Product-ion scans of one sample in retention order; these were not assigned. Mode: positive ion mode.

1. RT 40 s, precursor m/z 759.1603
mass;height
261.031;0.17
279.040;0.30
321.049;0.71
417.051;0.22
418.058;0.21
435.055;0.37
437.064;0.15
483.105;1.00
603.140;0.41
604.158;0.14

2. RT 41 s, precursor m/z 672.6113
mass;height
182.033;0.13
191.038;0.25
272.061;0.41
281.073;0.28
321.050;0.12
323.082;0.11
353.089;0.42
362.098;1.00
441.101;0.11
622.029;0.16

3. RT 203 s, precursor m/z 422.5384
mass;height
130.997;0.27
149.012;1.00
167.023;0.51
178.976;0.30
207.016;0.25
230.961;0.35
315.016;0.25
335.029;0.27
364.898;0.37
393.979;0.32

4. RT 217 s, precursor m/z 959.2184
mass;height
183.148;0.28
184.154;0.06
189.121;0.09
211.145;0.27
212.147;0.06
286.175;1.00
287.178;0.21
385.238;0.08
858.907;0.07
859.404;0.05

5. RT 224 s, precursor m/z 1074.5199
mass;height
183.147;0.11
184.156;0.10
211.143;0.29
233.081;0.08
286.175;1.00
287.181;0.19
385.243;0.06
978.798;0.07
979.129;0.07
979.467;0.06

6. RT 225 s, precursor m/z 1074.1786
mass;height
183.149;0.10
189.126;0.08
211.147;0.05
244.093;0.05
286.175;1.00
287.177;0.18
385.239;0.06
940.084;0.07
979.120;0.06
1074.190;0.05

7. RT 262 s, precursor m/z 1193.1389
mass;height
138.057;0.46
139.061;0.20
168.071;0.23
169.067;0.18
186.075;0.35
204.084;0.37
366.138;1.00
367.144;0.09
407.182;0.10
529.299;0.08

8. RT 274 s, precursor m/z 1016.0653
mass;height
169.133;0.66
183.147;0.38
197.129;0.45
205.118;0.38
325.185;1.00
396.226;0.63
415.259;0.33
572.828;0.47
622.394;0.44
862.477;0.33

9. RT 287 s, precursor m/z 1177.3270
mass;height
183.148;0.26
226.119;1.00
282.181;0.30
318.148;0.46
340.161;0.33
410.239;0.39
465.212;0.32
473.234;0.35
1071.558;0.65
1072.553;0.31

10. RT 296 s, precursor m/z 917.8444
mass;height
129.103;0.32
169.131;0.24
183.149;0.47
198.125;0.28
211.143;0.34
226.118;1.00
323.172;0.45
354.179;0.38
436.254;0.22
624.371;0.20

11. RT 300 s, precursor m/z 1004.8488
mass;height
110.072;0.21
183.148;0.56
211.144;0.48
226.119;1.00
323.170;0.31
327.166;0.22
354.181;0.22
436.255;0.38
453.247;0.22
624.370;0.27

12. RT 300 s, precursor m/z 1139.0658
mass;height
169.132;0.23
183.149;0.45
198.123;0.28
204.084;0.20
211.147;0.19
226.119;1.00
340.162;0.22
341.182;0.18
342.177;0.18
598.300;0.22

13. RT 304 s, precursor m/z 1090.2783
mass;height
183.148;0.70
211.144;0.38
226.119;1.00
268.163;0.29
323.171;0.28
327.167;0.25
410.238;0.28
436.253;0.27
473.238;0.29
511.284;0.22

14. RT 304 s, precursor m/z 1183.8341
mass;height
183.148;0.25
198.129;0.19
211.143;0.28
226.119;1.00
323.169;0.19
327.163;0.23
341.179;0.18
436.252;0.32
697.370;0.25
1172.612;0.20

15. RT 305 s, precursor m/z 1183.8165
mass;height
183.149;0.39
198.125;0.24
211.142;0.43
226.120;1.00
323.172;0.24
341.182;0.71
436.252;0.42
598.298;0.26
1171.615;0.29
1172.116;0.27

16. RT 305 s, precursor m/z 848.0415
mass;height
183.148;0.32
211.145;0.59
226.118;1.00
227.121;0.22
245.127;0.22
323.174;0.21
340.162;0.20
354.170;0.24
436.257;0.22
453.248;0.24

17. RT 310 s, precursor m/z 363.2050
mass;height
183.069;0.14
201.081;0.13
219.088;0.22
237.101;1.00
238.106;0.06
238.965;0.04
239.101;0.05
249.940;0.03
255.113;0.14
363.202;0.06

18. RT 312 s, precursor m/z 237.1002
mass;height
84.959;0.06
148.000;0.08
172.020;0.05
183.069;0.06
201.079;0.11
219.093;0.12
219.123;0.05
234.145;0.05
235.006;0.06
237.100;1.00

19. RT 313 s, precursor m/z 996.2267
mass;height
183.148;0.53
211.144;0.51
226.118;1.00
268.130;0.46
286.139;0.37
323.170;0.38
354.178;0.34
381.211;0.38
436.255;0.38
624.371;0.36

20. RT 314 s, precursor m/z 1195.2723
mass;height
183.147;0.42
211.144;0.52
226.118;1.00
268.129;0.60
286.141;0.53
323.173;0.34
381.215;0.51
399.224;0.44
436.256;0.51
1143.652;0.34

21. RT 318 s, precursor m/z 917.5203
mass;height
129.101;0.21
183.149;0.45
198.128;0.26
211.144;0.49
226.118;1.00
323.175;0.28
354.175;0.28
436.256;0.30
507.225;0.26
624.370;0.23

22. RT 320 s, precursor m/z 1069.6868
mass;height
169.134;0.22
183.151;0.35
211.144;0.52
226.119;1.00
323.169;0.23
436.256;0.25
624.373;0.38
666.359;0.22
697.379;0.21
862.469;0.21

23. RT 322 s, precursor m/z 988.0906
mass;height
115.085;0.32
183.149;0.51
211.143;0.68
226.119;1.00
226.151;0.34
354.176;0.41
436.254;0.36
470.240;0.29
604.346;0.26
624.377;0.29

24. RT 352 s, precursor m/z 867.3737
mass;height
396.885;0.02
437.187;0.04
453.165;1.00
454.169;0.27
454.381;0.03
455.166;0.12
456.183;0.03
462.182;0.03
603.024;0.03
688.464;0.03

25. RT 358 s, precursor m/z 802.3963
mass;height
122.063;0.15
140.072;0.13
220.035;0.17
337.276;1.00
338.269;0.19
478.298;0.10
538.295;0.24
556.303;0.96
557.308;0.18
586.311;0.15

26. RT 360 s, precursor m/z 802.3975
mass;height
152.071;0.20
188.088;0.16
337.272;1.00
338.280;0.24
538.296;0.16
556.302;0.67
557.310;0.13
586.296;0.13
587.315;0.14
622.015;0.13

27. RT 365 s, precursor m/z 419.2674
mass;height
211.099;0.12
229.110;0.23
247.121;0.57
248.124;0.06
265.131;1.00
266.135;0.14
267.131;0.02
283.140;0.13
284.146;0.03
419.266;0.04

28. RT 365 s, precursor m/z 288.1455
mass;height
184.108;0.04
211.100;0.18
212.102;0.05
229.109;0.27
247.121;0.74
248.122;0.05
265.132;1.00
266.134;0.10
267.134;0.04
283.143;0.14

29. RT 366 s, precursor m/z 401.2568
mass;height
211.099;0.15
229.109;0.19
230.115;0.02
247.121;0.50
248.122;0.05
249.154;0.06
265.132;1.00
266.135;0.08
267.136;0.02
283.145;0.11

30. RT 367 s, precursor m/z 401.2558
mass;height
211.099;0.11
229.110;0.25
247.120;0.68
248.125;0.06
249.123;0.02
249.153;0.06
265.132;1.00
266.136;0.09
267.133;0.03
283.141;0.12

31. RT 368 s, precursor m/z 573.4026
mass;height
211.100;0.07
229.111;0.20
247.122;0.62
248.127;0.07
265.131;1.00
266.138;0.07
267.129;0.06
283.145;0.10
401.260;0.13
419.267;0.21

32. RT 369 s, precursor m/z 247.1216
mass;height
97.033;0.09
115.008;0.08
134.012;0.10
136.011;0.09
167.034;0.10
174.100;0.09
211.103;0.22
229.108;0.58
229.174;0.09
247.121;1.00

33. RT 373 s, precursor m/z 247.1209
mass;height
149.016;0.16
149.082;0.14
167.024;0.21
170.993;0.15
191.036;0.14
211.106;0.19
213.127;0.14
229.107;0.23
230.108;0.14
247.120;1.00

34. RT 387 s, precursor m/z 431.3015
mass;height
131.003;0.35
149.011;0.46
167.023;0.68
203.111;0.41
223.049;0.97
275.152;1.00
293.163;0.45
294.194;0.39
331.179;0.82
349.190;0.95

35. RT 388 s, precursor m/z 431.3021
mass;height
131.002;0.36
167.022;0.51
203.111;0.26
223.049;1.00
257.143;0.24
275.152;0.88
293.166;0.35
294.194;0.27
331.179;0.77
349.190;0.66

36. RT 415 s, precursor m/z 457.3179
mass;height
239.133;0.14
257.142;0.26
258.144;0.03
275.153;1.00
276.156;0.13
277.155;0.03
277.185;0.06
293.163;0.50
294.167;0.05
311.173;0.05

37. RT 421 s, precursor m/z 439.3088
mass;height
201.183;0.03
239.132;0.10
240.135;0.03
257.140;0.24
275.152;1.00
276.155;0.12
277.150;0.03
293.162;0.51
294.165;0.09
311.176;0.03

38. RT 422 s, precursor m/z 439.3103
mass;height
109.101;0.02
201.186;0.02
239.130;0.12
257.143;0.23
258.147;0.02
275.152;1.00
276.155;0.15
293.164;0.44
294.165;0.04
311.175;0.05

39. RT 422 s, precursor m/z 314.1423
mass;height
116.974;0.09
149.070;0.07
239.128;0.14
240.135;0.09
257.141;0.30
271.096;0.10
275.152;1.00
276.158;0.17
293.166;0.45
311.174;0.15

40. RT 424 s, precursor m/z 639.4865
mass;height
257.143;0.20
275.152;1.00
276.156;0.21
293.161;0.53
311.173;0.13
439.308;0.07
457.325;0.10
459.353;0.06
475.337;0.05
476.335;0.05

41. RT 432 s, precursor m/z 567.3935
mass;height
267.162;0.09
283.154;0.16
284.168;0.09
285.174;0.27
301.169;0.39
302.173;0.07
303.183;1.00
304.187;0.09
321.195;0.20
567.399;0.17

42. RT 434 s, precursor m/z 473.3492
mass;height
131.001;0.24
167.021;0.30
217.127;0.67
223.049;0.91
285.174;0.37
303.184;1.00
321.194;0.24
322.224;0.39
359.211;0.66
377.219;0.64

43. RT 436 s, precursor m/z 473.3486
mass;height
167.021;0.31
217.128;0.32
223.048;0.71
285.172;0.29
303.182;1.00
304.196;0.31
322.222;0.42
359.210;0.62
377.221;0.38
473.347;0.46

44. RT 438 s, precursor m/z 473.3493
mass;height
149.013;0.24
217.125;0.33
223.047;0.38
285.173;0.20
303.183;1.00
304.188;0.26
322.223;0.20
359.211;0.52
377.218;0.32
473.349;0.22

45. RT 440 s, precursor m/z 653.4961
mass;height
218.127;0.04
315.162;0.03
325.235;1.00
326.238;0.20
335.189;0.03
335.239;0.04
336.237;0.05
342.159;0.03
351.249;0.70
352.255;0.19

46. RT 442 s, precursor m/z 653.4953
mass;height
315.158;0.07
316.162;0.06
325.235;1.00
325.305;0.06
326.240;0.18
349.236;0.10
351.251;0.75
352.257;0.20
367.206;0.06
622.030;0.05

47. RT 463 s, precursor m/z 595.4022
mass;height
301.197;0.03
317.178;0.77
318.182;0.11
319.164;0.03
335.189;1.00
336.191;0.19
337.200;0.05
339.285;0.03
353.200;0.05
577.512;0.02

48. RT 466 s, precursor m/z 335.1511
mass;height
140.983;0.24
142.995;0.13
149.013;0.18
174.993;0.20
189.006;0.19
203.018;0.12
283.112;0.14
317.179;1.00
318.176;0.18
333.162;0.28

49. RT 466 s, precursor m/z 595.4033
mass;height
301.199;0.05
313.277;0.02
317.178;0.59
318.180;0.15
326.246;0.02
335.188;1.00
336.194;0.17
337.190;0.05
337.228;0.03
353.197;0.03

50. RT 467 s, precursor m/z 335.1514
mass;height
130.998;0.15
140.986;0.16
146.992;0.14
167.000;0.21
174.990;0.19
189.003;0.21
201.010;0.15
317.178;1.00
318.182;0.48
333.150;0.17

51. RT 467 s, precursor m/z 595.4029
mass;height
301.204;0.04
313.275;0.02
317.179;0.79
318.183;0.15
319.155;0.02
319.196;0.03
335.189;1.00
336.192;0.17
339.287;0.02
353.202;0.03

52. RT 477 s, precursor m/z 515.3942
mass;height
149.012;0.24
167.023;0.18
223.047;0.65
231.140;0.45
313.206;0.44
331.215;1.00
350.255;0.56
350.757;0.39
387.241;0.34
405.249;0.27

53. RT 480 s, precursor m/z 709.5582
mass;height
184.073;0.01
240.146;0.01
353.266;1.00
354.269;0.19
355.276;0.02
377.269;0.03
379.281;0.72
380.285;0.16
381.287;0.01
383.167;0.01

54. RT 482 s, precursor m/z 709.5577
mass;height
184.070;0.02
353.266;1.00
354.269;0.25
355.277;0.04
361.200;0.02
379.281;0.81
380.286;0.19
381.285;0.02
382.169;0.02
383.161;0.03

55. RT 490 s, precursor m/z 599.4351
mass;height
84.104;0.02
255.236;0.02
319.194;0.39
320.198;0.11
337.205;1.00
338.208;0.23
339.234;0.02
355.216;0.30
356.216;0.02
357.227;0.04

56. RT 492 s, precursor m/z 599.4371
mass;height
185.160;0.03
308.067;0.03
319.193;0.34
320.200;0.03
321.204;0.03
337.206;1.00
338.207;0.25
339.212;0.03
355.216;0.27
356.219;0.08

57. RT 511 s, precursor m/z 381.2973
mass;height
131.000;0.39
157.014;0.26
170.995;0.50
174.989;0.65
181.051;0.36
185.011;0.57
189.005;1.00
191.003;0.33
199.027;0.33
203.020;0.60

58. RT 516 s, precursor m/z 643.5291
mass;height
82.071;0.04
137.019;0.04
184.074;0.23
245.015;0.04
339.286;0.11
452.836;0.04
625.333;0.04
641.427;0.31
641.927;0.05
643.530;1.00

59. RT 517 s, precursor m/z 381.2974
mass;height
131.000;0.31
143.000;0.37
170.995;0.59
174.991;0.74
185.010;0.59
187.006;0.45
189.006;1.00
199.026;0.32
203.023;0.54
381.299;0.46

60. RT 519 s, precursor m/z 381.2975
mass;height
149.010;0.49
167.036;0.47
170.997;0.59
174.991;0.59
185.013;0.77
187.006;0.49
189.004;1.00
191.002;0.46
199.026;0.52
203.021;0.60

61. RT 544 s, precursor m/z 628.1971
mass;height
223.065;0.75
225.042;0.35
267.000;0.17
285.010;0.23
299.061;0.77
355.070;1.00
356.077;0.23
357.072;0.26
359.029;0.33
373.076;0.17

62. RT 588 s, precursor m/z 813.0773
mass;height
184.074;1.00
233.174;0.44
255.157;0.27
447.298;0.60
448.296;0.28
505.340;0.34
563.382;0.33
679.457;0.53
737.501;0.48
795.556;0.26

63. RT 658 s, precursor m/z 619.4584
mass;height
329.955;0.13
331.956;0.16
413.981;0.23
415.971;0.17
455.988;0.20
475.997;0.27
477.989;0.52
540.006;1.00
541.005;0.17
558.019;0.39

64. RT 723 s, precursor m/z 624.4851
mass;height
351.957;0.02
393.971;0.03
413.976;0.02
415.973;0.02
455.986;0.02
475.993;0.03
477.990;0.07
540.006;0.13
558.024;0.05
622.029;1.00

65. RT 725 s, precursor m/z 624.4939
mass;height
331.955;0.02
393.972;0.02
413.976;0.02
455.985;0.02
475.992;0.02
477.988;0.04
540.006;0.12
541.009;0.02
558.016;0.04
622.029;1.00

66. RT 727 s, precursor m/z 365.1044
mass;height
168.866;0.12
184.073;0.07
200.855;0.09
203.052;0.06
218.862;0.08
220.873;0.10
236.876;0.11
258.858;0.08
305.085;0.06
365.106;1.00

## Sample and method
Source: Homo sapiens
Mass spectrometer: maXis
Sample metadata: clinical group: healthy; material: breast milk; extract: methanol-water (4:1); method: positive ESI, C18 RP-UPLC, maXis Impact, 5 uL injection
Repository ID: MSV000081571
